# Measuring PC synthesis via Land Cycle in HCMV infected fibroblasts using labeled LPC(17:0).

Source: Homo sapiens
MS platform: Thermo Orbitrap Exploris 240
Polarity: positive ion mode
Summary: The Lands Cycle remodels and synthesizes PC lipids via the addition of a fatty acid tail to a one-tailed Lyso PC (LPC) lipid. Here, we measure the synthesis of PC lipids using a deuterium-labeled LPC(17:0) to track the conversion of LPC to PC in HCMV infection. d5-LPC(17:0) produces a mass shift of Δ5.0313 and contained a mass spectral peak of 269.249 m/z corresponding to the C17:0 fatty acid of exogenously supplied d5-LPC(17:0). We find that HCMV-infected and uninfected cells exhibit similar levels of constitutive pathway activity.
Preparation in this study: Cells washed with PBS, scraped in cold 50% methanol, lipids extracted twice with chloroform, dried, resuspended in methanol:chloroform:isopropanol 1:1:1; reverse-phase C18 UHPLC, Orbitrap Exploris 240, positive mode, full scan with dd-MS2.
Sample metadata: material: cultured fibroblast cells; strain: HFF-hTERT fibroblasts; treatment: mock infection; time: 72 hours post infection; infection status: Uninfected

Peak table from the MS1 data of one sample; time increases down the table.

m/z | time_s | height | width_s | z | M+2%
1062.9033 | 560 | 9.4e4 | 3 | 1 | -
734.5976 | 560 | 9.2e4 | 4 | - | -
802.5843 | 560 | 6.2e4 | 3 | - | -
780.5514 | 560 | 3.1e5 | 4 | 1 | -
710.7218 | 560 | 1.9e5 | 3 | - | -
723.7337 | 560 | 1.6e5 | 4 | 1 | -
716.6334 | 560 | 1.3e5 | 4 | - | -
710.6453 | 560 | 1.0e5 | 4 | - | -
1048.8160 | 560 | 9.2e4 | 3 | - | -
697.6277 | 560 | 9.2e4 | 4 | - | -
730.5858 | 560 | 8.1e4 | 4 | - | -
766.6099 | 560 | 7.5e4 | 3 | - | -
766.5358 | 560 | 6.0e4 | 4 | - | -
679.4308 | 561 | 3.4e5 | 4 | 1 | -
363.1568 | 562 | 6.8e4 | 24 | - | -
698.6422 | 562 | 6.8e5 | 3 | 1 | 15
724.6400 | 562 | 8.2e4 | 3 | - | -
691.5272 | 562 | 8.1e4 | 4 | - | -
777.7828 | 563 | 7.9e5 | 3 | 1 | 15
803.7777 | 563 | 1.9e5 | 3 | - | -
763.7663 | 563 | 1.4e5 | 3 | 1 | -
1298.1982 | 563 | 9.8e4 | 3 | 1 | -
702.6579 | 563 | 9.7e4 | 4 | - | -
605.5489 | 563 | 8.8e4 | 5 | - | -
714.6227 | 563 | 7.4e4 | 4 | - | -
424.2177 | 563 | 6.9e4 | 27 | - | -
697.5743 | 563 | 6.8e4 | 4 | - | -
516.3322 | 563 | 6.7e4 | 20 | - | -
355.0699 | 563 | 6.2e4 | 25 | - | -
787.6046 | 564 | 6.2e5 | 3 | - | -
784.5854 | 564 | 2.8e5 | 4 | - | -
730.5380 | 564 | 2.3e5 | 6 | - | -
735.5730 | 564 | 2.2e5 | 8 | - | -
746.5699 | 564 | 2.1e5 | 3 | - | -
704.5217 | 564 | 1.6e5 | 3 | - | -
692.6186 | 564 | 1.5e5 | 4 | 1 | -
744.5515 | 564 | 1.3e5 | 3 | - | -
707.5411 | 564 | 1.1e5 | 3 | - | -
813.6197 | 564 | 6.8e4 | 6 | - | -
743.5410 | 564 | 7.2e4 | 3 | - | -
481.4251 | 565 | 4.5e5 | 6 | - | -
1324.2147 | 565 | 2.3e5 | 2 | - | -
1297.1914 | 565 | 1.8e5 | 5 | - | -
972.7416 | 565 | 1.0e5 | 14 | - | -
784.7193 | 565 | 6.8e5 | 3 | 1 | 19
509.4563 | 565 | 6.4e5 | 3 | 1 | -
1300.1231 | 565 | 5.8e5 | 3 | 1 | 51
724.6805 | 565 | 5.5e5 | 4 | 1 | -
830.6995 | 565 | 5.2e5 | 9 | 1 | 30
656.6183 | 565 | 4.9e5 | 5 | 1 | -
453.3938 | 565 | 4.7e5 | 8 | 1 | -
1316.1358 | 565 | 4.4e5 | 3 | 1 | 50
728.6613 | 565 | 4.2e5 | 3 | 1 | -
705.5164 | 565 | 4.2e5 | 5 | - | -
1037.8353 | 565 | 3.6e5 | 4 | 1 | -
656.5827 | 565 | 3.6e5 | 17 | - | -
685.6166 | 565 | 3.5e5 | 4 | - | -
854.6994 | 565 | 3.1e5 | 11 | 1 | -
1295.1698 | 565 | 2.9e5 | 2 | 1 | -
1032.8802 | 565 | 2.8e5 | 4 | 1 | -
812.7513 | 565 | 2.7e5 | 3 | 1 | -
769.7079 | 565 | 2.7e5 | 5 | - | -
657.5843 | 565 | 2.6e5 | 4 | - | -
804.6843 | 565 | 2.6e5 | 8 | 1 | -
700.6297 | 565 | 2.6e5 | 4 | - | -
783.7244 | 565 | 2.5e5 | 3 | - | -
1288.1027 | 565 | 2.4e5 | 3 | 1 | -
845.5033 | 565 | 2.2e5 | 4 | - | -
880.7141 | 565 | 2.1e5 | 10 | 1 | -
697.6092 | 565 | 1.7e5 | 4 | - | -
285.2787 | 565 | 1.6e5 | 4 | - | -
1187.9971 | 565 | 1.6e5 | 2 | - | -
1216.0274 | 565 | 1.5e5 | 4 | - | -
358.3681 | 565 | 1.2e5 | 3 | - | -
948.7416 | 565 | 1.0e5 | 13 | - | -
800.5229 | 565 | 8.6e4 | 5 | - | -
730.6167 | 565 | 8.5e4 | 3 | - | -
620.5613 | 565 | 7.5e4 | 4 | - | -
277.1799 | 565 | 6.5e4 | 15 | - | -
783.5337 | 566 | 5.2e5 | 5 | 1 | 20
709.5289 | 566 | 5.1e5 | 4 | 1 | -
691.5651 | 566 | 3.8e5 | 4 | 1 | -
1340.1154 | 566 | 3.5e5 | 3 | 1 | -
922.7254 | 566 | 2.9e5 | 14 | 1 | -
884.7100 | 566 | 2.7e5 | 12 | 1 | -
437.2726 | 566 | 2.5e5 | 5 | - | -
713.5474 | 566 | 2.3e5 | 5 | 1 | -
846.6937 | 566 | 2.0e5 | 6 | 1 | -
578.5875 | 566 | 1.7e5 | 4 | - | -
814.7134 | 566 | 1.5e5 | 5 | - | -
707.5149 | 566 | 1.5e5 | 6 | - | -
1023.7482 | 566 | 1.4e5 | 5 | - | -
750.5577 | 566 | 1.4e5 | 6 | - | -
454.3736 | 566 | 1.3e5 | 6 | - | -
572.4888 | 566 | 1.2e5 | 8 | - | -
299.0618 | 566 | 1.2e5 | 6 | - | -
440.3581 | 566 | 1.1e5 | 10 | - | -
630.4787 | 566 | 1.1e5 | 5 | - | -
705.5818 | 566 | 9.7e4 | 4 | - | -
371.3155 | 566 | 9.3e4 | 7 | - | -
872.7101 | 567 | 9.2e5 | 16 | 1 | 23
777.5156 | 567 | 3.8e5 | 4 | 1 | -
856.7154 | 567 | 2.0e5 | 19 | 1 | -
788.5441 | 567 | 1.6e5 | 7 | - | -
738.5451 | 567 | 1.5e5 | 3 | - | -
616.4628 | 567 | 1.5e5 | 12 | - | -
366.3732 | 567 | 9.8e4 | 6 | - | -
688.1991 | 567 | 9.5e4 | 9 | - | -
690.5689 | 567 | 9.1e4 | 6 | - | -
913.4909 | 567 | 8.9e4 | 4 | - | -
732.5322 | 567 | 2.3e5 | 4 | - | -
851.5197 | 567 | 2.2e5 | 4 | - | -
706.5197 | 567 | 1.6e5 | 5 | - | -
651.5712 | 567 | 1.4e5 | 4 | - | -
1217.0321 | 567 | 1.2e5 | 4 | - | -
1047.7834 | 567 | 1.1e5 | 4 | - | -
773.5042 | 567 | 9.6e4 | 5 | - | -
405.2102 | 567 | 7.4e4 | 7 | - | -
634.6492 | 568 | 5.1e5 | 5 | 1 | -
848.2916 | 568 | 1.8e5 | 3 | 1 | -
846.2922 | 569 | 2.4e5 | 4 | - | -
814.6676 | 569 | 1.0e5 | 6 | 1 | -
652.6600 | 570 | 9.3e5 | 4 | 1 | 14
674.6431 | 570 | 2.0e5 | 4 | 1 | -
753.7807 | 570 | 1.8e5 | 4 | 1 | -
834.5238 | 570 | 8.2e4 | 46 | - | -
736.6609 | 570 | 8.2e4 | 3 | 1 | -
706.5392 | 570 | 6.5e4 | 43 | - | -
288.9219 | 570 | 1.1e5 | 147 | - | -
648.5264 | 570 | 7.5e4 | 14 | - | -
673.5746 | 570 | 6.2e4 | 3 | - | -
660.6655 | 571 | 1.0e5 | 4 | 1 | -
678.6763 | 572 | 1.5e5 | 5 | 1 | -
1368.9026 | 572 | 8.1e4 | 8 | - | -
1362.9430 | 573 | 1.3e5 | 9 | 1 | 42
696.6142 | 573 | 7.0e4 | 9 | - | -
664.6605 | 574 | 2.6e5 | 5 | 1 | 11
646.6499 | 574 | 2.0e5 | 4 | 1 | -
686.6426 | 574 | 1.5e5 | 4 | 1 | 16
765.7813 | 574 | 9.2e4 | 5 | 1 | -
980.2781 | 574 | 6.4e5 | 4 | 1 | 85
694.6350 | 574 | 1.3e5 | 6 | 1 | -
1367.8996 | 574 | 8.2e4 | 10 | - | -
778.7292 | 574 | 6.7e4 | 6 | 1 | -
898.7260 | 575 | 9.6e5 | 16 | 1 | 18
840.6838 | 575 | 7.4e4 | 8 | 1 | -
699.5933 | 576 | 7.6e4 | 11 | - | -
703.5853 | 578 | 4.4e5 | 5 | 1 | 13
768.7078 | 578 | 3.3e5 | 4 | 1 | 16
741.6803 | 578 | 1.3e5 | 7 | 1 | -
509.4564 | 578 | 1.1e5 | 7 | 1 | -
537.4878 | 578 | 6.5e4 | 5 | - | -
740.7129 | 579 | 1.4e5 | 5 | 1 | -
621.5817 | 579 | 9.9e4 | 5 | 1 | -
1388.9591 | 579 | 7.5e4 | 11 | - | -
924.7410 | 580 | 1.1e5 | 23 | - | -
661.5743 | 580 | 1.0e5 | 4 | 1 | -
656.6180 | 581 | 8.1e4 | 5 | 1 | -
858.6942 | 581 | 8.6e4 | 6 | 1 | 29
1389.9621 | 581 | 6.2e4 | 9 | - | -
759.5734 | 583 | 9.6e4 | 37 | - | -
925.7447 | 586 | 7.0e4 | 22 | - | -
886.7253 | 586 | 6.5e4 | 14 | - | -
779.7968 | 587 | 1.6e5 | 5 | 1 | -
678.6762 | 587 | 4.4e5 | 5 | 1 | 13
660.6654 | 587 | 3.2e5 | 5 | 1 | 13
700.6582 | 587 | 2.0e5 | 4 | 1 | -
920.3115 | 589 | 1.5e5 | 4 | - | -
921.3120 | 589 | 1.5e5 | 4 | 1 | 50
1364.9575 | 590 | 6.5e4 | 13 | 1 | -
585.5242 | 591 | 1.1e5 | 5 | 1 | -
703.5850 | 592 | 7.4e5 | 5 | 1 | 11
768.7071 | 592 | 4.8e5 | 5 | 1 | 11
509.4563 | 592 | 1.8e5 | 5 | 1 | -
967.8201 | 592 | 1.0e5 | 9 | 1 | 29
719.5593 | 592 | 7.3e4 | 4 | - | -
628.6028 | 592 | 6.8e4 | 4 | 1 | -
675.5900 | 593 | 7.1e5 | 4 | 1 | 9
670.6344 | 593 | 5.2e5 | 4 | 1 | 11
1054.2968 | 593 | 4.6e5 | 4 | 1 | 104
740.6765 | 593 | 3.1e5 | 6 | 1 | 14
537.4876 | 593 | 1.0e5 | 5 | 1 | -
725.6406 | 593 | 9.1e4 | 5 | - | -
635.5973 | 594 | 8.2e5 | 4 | 1 | 10
754.7284 | 594 | 7.0e5 | 4 | 1 | 16
1395.9300 | 594 | 2.5e5 | 9 | 1 | 46
1417.9132 | 594 | 1.1e5 | 9 | 1 | 52
740.7125 | 594 | 1.1e5 | 4 | 1 | -
712.6815 | 594 | 9.0e4 | 4 | 1 | -
1439.8945 | 594 | 7.3e4 | 8 | 1 | -
1390.9748 | 594 | 4.4e5 | 9 | 1 | 38
724.7175 | 595 | 8.5e4 | 5 | 1 | -
874.7243 | 596 | 9.6e4 | 16 | - | -
1373.9476 | 596 | 8.8e4 | 9 | 1 | 42
696.6502 | 596 | 8.6e4 | 7 | 1 | -
451.4873 | 596 | 2.9e5 | 4 | 1 | -
680.6916 | 596 | 7.5e4 | 4 | 1 | -
780.7440 | 596 | 6.1e4 | 8 | 1 | -
473.4693 | 597 | 2.1e5 | 4 | 1 | -
468.5138 | 598 | 7.9e4 | 4 | - | -
